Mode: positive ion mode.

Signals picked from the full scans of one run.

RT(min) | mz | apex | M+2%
17.57 | 619.549 | 6.3e1 | -
17.57 | 538.492 | 6.2e1 | -
17.57 | 700.608 | 5.0e1 | -
17.57 | 441.274 | 4.5e1 | -
17.57 | 102.133 | 4.1e1 | -
17.57 | 182.188 | 3.8e1 | -
17.57 | 523.459 | 3.8e1 | -
17.57 | 737.659 | 2.6e1 | -
17.57 | 215.118 | 2.5e1 | -
17.57 | 511.468 | 2.3e1 | -
17.58 | 621.559 | 6.2e1 | -
17.58 | 659.565 | 4.5e1 | -
17.58 | 543.422 | 2.6e1 | -
17.58 | 507.434 | 2.5e1 | -
17.59 | 588.492 | 6.0e1 | -
17.59 | 593.529 | 5.9e1 | -
17.59 | 563.480 | 5.1e1 | -
17.59 | 716.618 | 5.0e1 | -
17.59 | 540.514 | 4.5e1 | -
17.59 | 526.501 | 3.9e1 | -
17.59 | 653.503 | 2.3e1 | -
17.59 | 197.976 | 1.8e1 | -
17.59 | 100.117 | 1.4e1 | -
17.60 | 575.479 | 4.5e1 | -
17.60 | 766.678 | 1.9e1 | -
17.61 | 105.961 | 5.5e1 | -
17.61 | 797.449 | 3.4e1 | -
17.61 | 773.724 | 3.2e1 | -
17.61 | 215.123 | 2.7e1 | -
17.61 | 841.724 | 2.4e1 | -
17.61 | 443.305 | 1.5e1 | -
17.61 | 613.500 | 3.5e1 | -
17.61 | 611.467 | 2.1e1 | -
17.62 | 413.243 | 4.6e1 | -
17.62 | 625.464 | 2.4e1 | -
17.62 | 722.367 | 1.7e1 | -
17.63 | 676.605 | 6.8e1 | -
17.63 | 756.630 | 3.2e1 | -
17.63 | 541.523 | 2.9e1 | -
17.63 | 798.447 | 2.8e1 | -
17.63 | 546.458 | 2.8e1 | -
17.63 | 803.718 | 1.7e1 | -
17.64 | 649.574 | 5.1e1 | -
17.64 | 695.574 | 2.8e1 | -
17.65 | 564.509 | 6.5e1 | -
17.65 | 686.586 | 4.8e1 | -
17.65 | 728.616 | 3.7e1 | -
17.65 | 960.485 | 2.8e1 | -
17.65 | 764.685 | 2.5e1 | -
17.65 | 977.702 | 2.5e1 | -
17.65 | 431.890 | 2.3e1 | -
17.66 | 870.709 | 5.6e1 | -
17.66 | 672.572 | 5.4e1 | -
17.66 | 1285.643 | 2.8e1 | -
17.66 | 743.607 | 2.2e1 | -
17.66 | 598.785 | 2.2e1 | -
17.66 | 548.470 | 5.1e1 | -
17.66 | 1074.647 | 4.4e1 | -
17.67 | 741.809 | 6.0e1 | -
17.67 | 537.874 | 5.7e1 | -
17.67 | 666.752 | 4.3e1 | -
17.67 | 129.991 | 4.2e1 | -
17.67 | 1142.631 | 3.8e1 | -
17.67 | 102.097 | 1.9e1 | -
17.67 | 528.507 | 1.7e1 | -
17.68 | 802.724 | 6.5e1 | -
17.68 | 577.498 | 4.1e1 | -
17.68 | 1421.662 | 3.3e1 | -
17.68 | 1278.562 | 2.9e1 | -
17.68 | 559.445 | 2.8e1 | -
17.68 | 498.464 | 2.6e1 | -
17.68 | 1550.502 | 2.3e1 | -
17.68 | 1247.622 | 1.8e1 | -
17.68 | 511.456 | 1.5e1 | -
17.68 | 544.443 | 1.5e1 | -
17.68 | 145.981 | 1.5e1 | -
17.69 | 638.587 | 7.7e1 | -
17.69 | 566.521 | 7.5e1 | -
17.69 | 1110.694 | 6.3e1 | -
17.69 | 1246.647 | 5.4e1 | -
17.69 | 629.520 | 4.3e1 | -
17.69 | 1314.632 | 3.9e1 | -
17.69 | 613.493 | 3.4e1 | -
17.69 | 1043.694 | 3.0e1 | -
17.70 | 741.815 | 6.9e1 | -
17.70 | 605.852 | 6.1e1 | -
17.70 | 945.748 | 4.8e1 | -
17.70 | 1006.669 | 4.5e1 | -
17.70 | 701.609 | 2.3e1 | -
17.70 | 556.531 | 2.2e1 | -
17.70 | 492.411 | 2.0e1 | -
17.70 | 612.602 | 1.6e1 | -
17.71 | 596.548 | 7.1e1 | -
17.71 | 877.771 | 6.2e1 | -
17.71 | 809.794 | 6.0e1 | -
17.71 | 616.532 | 5.9e1 | -
17.71 | 690.633 | 5.7e1 | -
17.71 | 609.413 | 4.7e1 | -
17.71 | 611.577 | 4.6e1 | -
17.71 | 1013.737 | 4.6e1 | -
17.71 | 643.530 | 4.2e1 | -
17.71 | 656.543 | 4.1e1 | -
17.71 | 539.502 | 3.9e1 | -
17.71 | 553.511 | 3.8e1 | -
17.71 | 1450.573 | 2.5e1 | -
17.72 | 661.579 | 5.5e1 | -
17.72 | 673.835 | 5.5e1 | -
17.72 | 666.765 | 4.6e1 | -
17.72 | 659.568 | 4.6e1 | -
17.72 | 1414.570 | 2.3e1 | -
17.72 | 630.541 | 7.7e1 | -
17.72 | 688.594 | 6.2e1 | -
17.72 | 734.739 | 6.1e1 | -
17.72 | 536.472 | 5.7e1 | -
17.72 | 603.518 | 5.4e1 | -
17.72 | 601.493 | 5.1e1 | -
17.72 | 700.595 | 5.0e1 | -
17.72 | 573.462 | 3.2e1 | -
17.72 | 771.788 | 2.8e1 | -
17.73 | 562.494 | 5.8e1 | -
17.73 | 588.497 | 5.3e1 | -
17.73 | 591.504 | 4.9e1 | -
17.73 | 598.573 | 3.7e1 | -
17.73 | 669.560 | 3.4e1 | -
17.73 | 715.621 | 3.2e1 | -
17.73 | 215.119 | 2.2e1 | -
17.74 | 566.511 | 7.0e1 | -
17.74 | 607.540 | 6.3e1 | -
17.74 | 621.550 | 6.2e1 | -
17.74 | 704.626 | 6.1e1 | -
17.74 | 536.482 | 4.8e1 | -
17.74 | 589.506 | 4.6e1 | -
17.74 | 600.497 | 4.3e1 | -
17.74 | 740.622 | 2.6e1 | -
17.75 | 596.557 | 7.6e1 | -
17.75 | 652.592 | 7.1e1 | -
17.75 | 401.914 | 5.5e1 | -
17.75 | 562.485 | 5.3e1 | -
17.75 | 565.508 | 5.2e1 | -
17.75 | 642.539 | 4.6e1 | -
17.75 | 574.485 | 4.4e1 | -
17.75 | 549.468 | 4.1e1 | -
17.75 | 512.480 | 3.2e1 | -
17.75 | 854.724 | 2.2e1 | -
17.76 | 469.891 | 7.2e1 | -
17.76 | 674.601 | 6.7e1 | -
17.76 | 694.610 | 6.0e1 | -
17.76 | 561.468 | 4.2e1 | -
17.76 | 671.560 | 3.6e1 | -
17.76 | 586.477 | 3.5e1 | -
17.76 | 697.608 | 2.5e1 | -
17.76 | 482.436 | 2.4e1 | -
17.76 | 493.417 | 2.2e1 | -
17.76 | 902.655 | 2.0e1 | -
17.77 | 638.599 | 6.8e1 | -
17.77 | 616.519 | 6.7e1 | -
17.77 | 579.514 | 6.3e1 | -
17.77 | 623.573 | 5.8e1 | -
17.77 | 560.469 | 4.5e1 | -
17.77 | 615.504 | 4.1e1 | -
17.77 | 586.491 | 3.3e1 | -
17.77 | 547.463 | 3.2e1 | -
17.77 | 508.446 | 3.2e1 | -
17.77 | 594.544 | 7.9e1 | -
17.77 | 676.604 | 7.5e1 | -
17.77 | 576.499 | 7.0e1 | -
17.77 | 633.554 | 5.9e1 | -
17.77 | 538.502 | 5.9e1 | -
17.77 | 656.561 | 5.6e1 | -
17.77 | 617.527 | 5.5e1 | -
17.77 | 635.580 | 5.3e1 | -
17.77 | 639.588 | 3.9e1 | -
17.77 | 699.573 | 3.4e1 | -
17.78 | 590.511 | 7.0e1 | -
17.78 | 534.458 | 4.2e1 | -
17.78 | 530.802 | 3.6e1 | -
17.78 | 326.859 | 2.7e1 | -
17.79 | 564.504 | 7.4e1 | -
17.79 | 672.582 | 6.0e1 | -
17.79 | 686.596 | 5.1e1 | -
17.79 | 563.484 | 4.6e1 | -
17.82 | 190.976 | 6.8e1 | -
17.82 | 304.874 | 5.6e1 | -
17.82 | 117.966 | 3.1e1 | -
17.83 | 302.881 | 7.8e1 | -
17.83 | 758.510 | 4.6e1 | -
17.83 | 224.983 | 3.5e1 | -
17.83 | 246.869 | 5.8e1 | -
17.83 | 138.977 | 3.9e1 | -
17.83 | 356.802 | 3.1e1 | -
17.83 | 124.963 | 2.9e1 | -
17.83 | 178.989 | 2.8e1 | -
17.83 | 139.926 | 2.7e1 | -
17.83 | 108.967 | 2.5e1 | -
17.83 | 343.793 | 2.5e1 | -
17.84 | 358.788 | 6.1e1 | -
17.84 | 169.976 | 4.9e1 | -
17.84 | 139.470 | 1.6e1 | -
17.85 | 254.900 | 6.1e1 | -
17.86 | 127.970 | 1.9e1 | -
17.86 | 325.811 | 1.8e1 | -
17.86 | 414.736 | 1.4e1 | -
17.87 | 341.796 | 7.3e1 | -
17.87 | 163.990 | 2.1e1 | -
17.88 | 239.885 | 8.1e1 | -
17.88 | 341.790 | 8.1e1 | -
17.88 | 354.815 | 5.4e1 | -
17.88 | 314.801 | 3.6e1 | -
17.88 | 342.789 | 3.1e1 | -
17.88 | 240.879 | 2.9e1 | -
17.88 | 446.686 | 2.8e1 | -
17.88 | 217.857 | 2.8e1 | -
17.88 | 212.878 | 2.3e1 | -
17.88 | 110.521 | 1.8e1 | -
17.88 | 459.700 | 1.8e1 | -
17.88 | 620.572 | 1.5e1 | -
17.88 | 253.896 | 6.3e1 | -
17.88 | 172.960 | 5.8e1 | -
17.88 | 396.718 | 5.5e1 | -
17.88 | 475.693 | 2.1e1 | -
17.89 | 239.881 | 5.7e1 | -
17.89 | 274.853 | 5.7e1 | -
17.89 | 131.931 | 5.6e1 | -
17.90 | 156.971 | 4.1e1 | -
17.90 | 126.968 | 4.0e1 | -
17.91 | 169.978 | 5.7e1 | -
17.91 | 184.980 | 3.3e1 | -
17.91 | 151.982 | 1.5e1 | -
17.92 | 114.974 | 6.1e1 | -
17.92 | 110.523 | 3.3e1 | -
17.92 | 137.990 | 2.9e1 | -
17.92 | 127.966 | 1.9e1 | -
17.93 | 270.880 | 5.3e1 | -
17.93 | 109.024 | 1.9e1 | -
17.94 | 147.969 | 6.7e1 | -
17.94 | 304.879 | 3.7e1 | -
17.94 | 299.886 | 3.4e1 | -
17.94 | 117.937 | 2.5e1 | -
17.94 | 180.986 | 1.7e1 | -
17.94 | 408.759 | 5.4e1 | -
17.94 | 287.877 | 5.3e1 | -
17.94 | 112.962 | 5.2e1 | -
17.94 | 256.879 | 2.7e1 | -
17.94 | 512.784 | 2.2e1 | -
17.94 | 176.975 | 1.5e1 | -
17.95 | 159.968 | 6.8e1 | -
17.95 | 246.859 | 5.5e1 | -
17.95 | 263.856 | 2.9e1 | -
17.95 | 127.969 | 1.7e1 | -
17.96 | 171.990 | 6.4e1 | -
17.97 | 275.878 | 5.8e1 | -
17.97 | 500.728 | 1.9e1 | -
17.97 | 127.457 | 1.5e1 | -
17.97 | 225.883 | 1.5e1 | -
17.99 | 148.476 | 1.6e1 | -
17.99 | 185.919 | 1.4e1 | -
17.99 | 139.973 | 6.4e1 | -
17.99 | 193.916 | 6.1e1 | -
17.99 | 210.915 | 3.2e1 | -
17.99 | 415.735 | 1.5e1 | -
18.00 | 262.852 | 1.9e1 | -
18.00 | 125.470 | 1.8e1 | -
18.00 | 129.962 | 1.7e1 | -
18.01 | 185.962 | 3.6e1 | -
18.01 | 309.829 | 2.3e1 | -
18.01 | 455.741 | 2.1e1 | -
18.01 | 117.963 | 1.6e1 | -
18.01 | 186.422 | 1.6e1 | -
18.02 | 234.939 | 7.9e1 | -
18.02 | 165.445 | 2.9e1 | -
18.03 | 303.863 | 3.9e1 | -
18.03 | 236.938 | 2.1e1 | -
18.03 | 133.972 | 1.6e1 | -
18.04 | 114.970 | 6.7e1 | -
18.04 | 142.965 | 6.4e1 | -
18.04 | 146.978 | 2.1e1 | -
18.04 | 130.012 | 1.6e1 | -
18.05 | 334.854 | 5.3e1 | -
18.05 | 338.822 | 4.2e1 | -
18.05 | 303.872 | 3.8e1 | -
18.05 | 385.798 | 2.7e1 | -
18.06 | 223.904 | 2.4e1 | -
18.06 | 183.981 | 1.9e1 | -
18.06 | 256.879 | 1.6e1 | -
18.07 | 414.726 | 4.4e1 | -
18.08 | 410.751 | 2.8e1 | -
18.09 | 145.933 | 3.7e1 | -
18.09 | 275.879 | 3.3e1 | -
18.09 | 262.839 | 1.4e1 | -
18.10 | 193.917 | 7.4e1 | -
18.10 | 139.966 | 6.5e1 | -
18.10 | 131.970 | 2.0e1 | -
18.11 | 241.875 | 3.4e1 | -
18.12 | 142.962 | 5.8e1 | -
18.12 | 165.447 | 3.6e1 | -
18.12 | 117.938 | 2.0e1 | -
18.12 | 140.960 | 1.6e1 | -
18.14 | 111.975 | 8.2e1 | -
18.14 | 293.830 | 4.0e1 | -
18.14 | 260.872 | 1.4e1 | -
18.15 | 293.836 | 3.4e1 | -
18.15 | 244.861 | 1.8e1 | -
18.16 | 115.972 | 4.1e1 | -
18.16 | 256.878 | 1.9e1 | -
18.18 | 111.973 | 5.8e1 | -
18.18 | 234.939 | 4.1e1 | -
18.18 | 241.878 | 3.7e1 | -
18.18 | 195.917 | 1.4e1 | -
18.19 | 287.878 | 7.3e1 | -
18.20 | 414.723 | 2.9e1 | -
18.20 | 171.997 | 2.2e1 | -
18.20 | 165.450 | 2.1e1 | -
18.21 | 186.952 | 6.5e1 | -
18.21 | 115.969 | 4.1e1 | -
18.21 | 275.876 | 2.8e1 | -
18.21 | 137.976 | 1.5e1 | -
18.21 | 140.955 | 1.8e1 | -
18.22 | 159.966 | 5.5e1 | -
18.23 | 338.831 | 3.1e1 | -
18.24 | 304.878 | 1.8e1 | -
18.26 | 363.769 | 3.2e1 | -
18.27 | 318.781 | 2.0e1 | -
18.28 | 159.968 | 4.3e1 | -
18.30 | 171.994 | 1.3e1 | -
18.31 | 186.955 | 5.1e1 | -
18.32 | 118.948 | 2.2e1 | -
18.35 | 145.937 | 4.1e1 | -
18.35 | 234.937 | 2.4e1 | -
18.35 | 303.875 | 1.7e1 | -
18.36 | 112.961 | 2.5e1 | -
18.37 | 158.002 | 1.8e1 | -
18.38 | 117.939 | 3.3e1 | -
18.39 | 139.967 | 5.2e1 | -
18.39 | 334.853 | 2.0e1 | -
18.42 | 154.992 | 2.1e1 | -
18.43 | 263.857 | 2.5e1 | -
18.43 | 115.975 | 2.2e1 | -
18.43 | 135.944 | 2.1e1 | -
18.43 | 414.731 | 1.8e1 | -
18.45 | 293.838 | 1.6e1 | -
18.48 | 258.875 | 5.7e1 | -
18.48 | 363.772 | 1.4e1 | -
18.49 | 118.944 | 4.3e1 | -
18.54 | 112.958 | 1.9e1 | -
18.55 | 128.954 | 5.4e1 | -
18.56 | 246.852 | 3.4e1 | -
18.57 | 145.932 | 4.1e1 | -
18.58 | 100.937 | 2.2e1 | -
18.59 | 363.776 | 1.6e1 | -
18.60 | 114.973 | 2.3e1 | -
18.62 | 263.850 | 1.7e1 | -
18.65 | 145.935 | 4.9e1 | -
18.65 | 159.971 | 1.9e1 | -
18.66 | 146.940 | 3.2e1 | -
18.67 | 246.856 | 2.8e1 | -
18.68 | 135.948 | 3.0e1 | -
18.70 | 117.940 | 3.4e1 | -
18.71 | 114.965 | 1.6e1 | -
18.72 | 159.970 | 2.2e1 | -
18.73 | 186.959 | 2.8e1 | -
18.73 | 100.936 | 2.3e1 | -
18.73 | 262.857 | 1.7e1 | -
18.74 | 163.939 | 1.6e1 | -
18.78 | 135.949 | 3.1e1 | -
18.78 | 182.974 | 1.7e1 | -
18.86 | 146.940 | 2.5e1 | -
18.86 | 114.972 | 1.7e1 | -
18.87 | 186.955 | 2.5e1 | -
18.87 | 163.942 | 1.4e1 | -
18.92 | 143.961 | 4.3e1 | -
18.96 | 145.932 | 4.3e1 | -
18.96 | 100.937 | 2.1e1 | -
18.97 | 142.965 | 2.5e1 | -
18.97 | 182.962 | 1.7e1 | -
19.03 | 107.954 | 2.1e1 | -
19.05 | 135.948 | 3.9e1 | -
19.05 | 263.851 | 1.9e1 | -
19.07 | 128.957 | 4.8e1 | -
19.07 | 100.936 | 1.3e1 | -
19.09 | 114.973 | 1.7e1 | -
19.11 | 163.941 | 1.4e1 | -
19.13 | 142.959 | 1.9e1 | -
19.14 | 145.930 | 4.1e1 | -
19.15 | 146.938 | 2.0e1 | -
19.16 | 258.872 | 2.2e1 | -
19.16 | 100.936 | 1.6e1 | -
19.21 | 143.957 | 2.7e1 | -
19.22 | 128.954 | 3.9e1 | -
19.29 | 128.953 | 3.8e1 | -
19.30 | 258.880 | 2.0e1 | -
19.30 | 100.937 | 1.9e1 | -
19.31 | 135.948 | 3.7e1 | -
19.32 | 142.962 | 1.7e1 | -
19.32 | 163.940 | 1.6e1 | -
19.39 | 130.972 | 3.0e1 | -
19.41 | 128.956 | 2.9e1 | -
19.43 | 143.959 | 3.2e1 | -
